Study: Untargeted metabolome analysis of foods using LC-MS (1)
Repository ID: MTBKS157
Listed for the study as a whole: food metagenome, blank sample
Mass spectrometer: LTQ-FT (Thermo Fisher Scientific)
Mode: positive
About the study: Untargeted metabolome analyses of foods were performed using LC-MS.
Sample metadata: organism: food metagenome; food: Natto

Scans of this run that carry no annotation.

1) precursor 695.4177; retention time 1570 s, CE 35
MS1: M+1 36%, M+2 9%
295.1993[24], 322.1704[39], 323.2221[97], 340.2336[147], 341.2345[117], 366.2651[44], 383.3140[52], 400.3066[29], 419.2921[24], 437.3759[633], 438.4761[26], 462.7494[55], 463.3847[330], 479.3245[145], 480.3228[999], 481.3187[21], 497.3817[707], 578.2774[21], 579.3858[24], 596.5296[41], 651.5071[28], 659.5163[27], 660.5470[23], 676.2656[27], 677.5326[251], 678.4339[132], 686.1573[25]

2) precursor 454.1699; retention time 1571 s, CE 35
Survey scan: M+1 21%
166.1730[43], 227.0761[85], 244.1594[999], 251.1976[72], 270.2305[152], 277.2219[144], 288.7283[46], 308.2648[55], 322.2136[64], 338.1444[73], 339.3510[45], 340.1757[56], 341.3009[149], 347.0143[54], 354.0525[82], 356.4228[42], 379.2667[47], 380.1172[88], 381.0709[115], 388.4054[68], 409.2545[68], 423.1542[114], 427.5244[96], 431.8425[45], 435.2670[410], 436.3002[427], 437.2282[46], 445.3885[266]

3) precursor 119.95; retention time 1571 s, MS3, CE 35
91.0261[77], 92.9513[999], 102.9343[332]

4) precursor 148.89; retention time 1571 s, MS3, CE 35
101.5493[152], 120.7696[54], 130.9797[999]

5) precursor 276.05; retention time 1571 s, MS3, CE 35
126.0067[21], 138.0266[142], 167.8457[437], 185.9631[999]

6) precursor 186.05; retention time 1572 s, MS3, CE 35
137.9903[231], 167.9534[999]

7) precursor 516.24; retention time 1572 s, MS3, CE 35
211.0316[23], 213.1288[162], 231.0100[57], 245.1170[66], 286.1096[39], 302.1606[21], 310.1741[48], 328.1299[260], 346.1561[999], 369.2372[59], 387.2067[29], 397.1747[22], 415.1903[52], 470.3999[36], 480.2993[35], 481.3555[140], 498.3027[392]

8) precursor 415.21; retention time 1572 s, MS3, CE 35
143.0546[29], 170.9338[73], 187.0296[21], 227.0497[58], 229.1714[31], 245.0645[999], 281.9421[71], 286.1426[284], 302.1584[85], 352.1545[66], 369.1310[191], 370.1917[21], 387.1301[600], 397.1380[534]

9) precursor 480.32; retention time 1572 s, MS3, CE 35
255.1178[400], 322.2529[49], 326.2264[513], 340.2738[108], 349.2352[67], 350.3428[63], 365.4170[27], 383.4195[482], 393.3245[127], 419.4226[59], 437.2845[999], 445.3559[56], 462.6562[487], 463.3758[638]

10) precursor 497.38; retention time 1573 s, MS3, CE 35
175.1960[76], 268.1363[62], 340.3649[104], 341.3389[367], 383.4409[34], 400.2387[56], 420.6348[40], 437.3297[303], 461.2133[31], 462.2687[30], 463.4020[203], 479.4189[999], 480.3732[296]

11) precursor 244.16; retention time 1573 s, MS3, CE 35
146.9923[424], 175.7135[105], 226.9531[999]

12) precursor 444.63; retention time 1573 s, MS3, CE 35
337.8178[324], 352.1428[177], 403.0304[408], 414.3629[447], 435.3960[82], 436.4614[999]
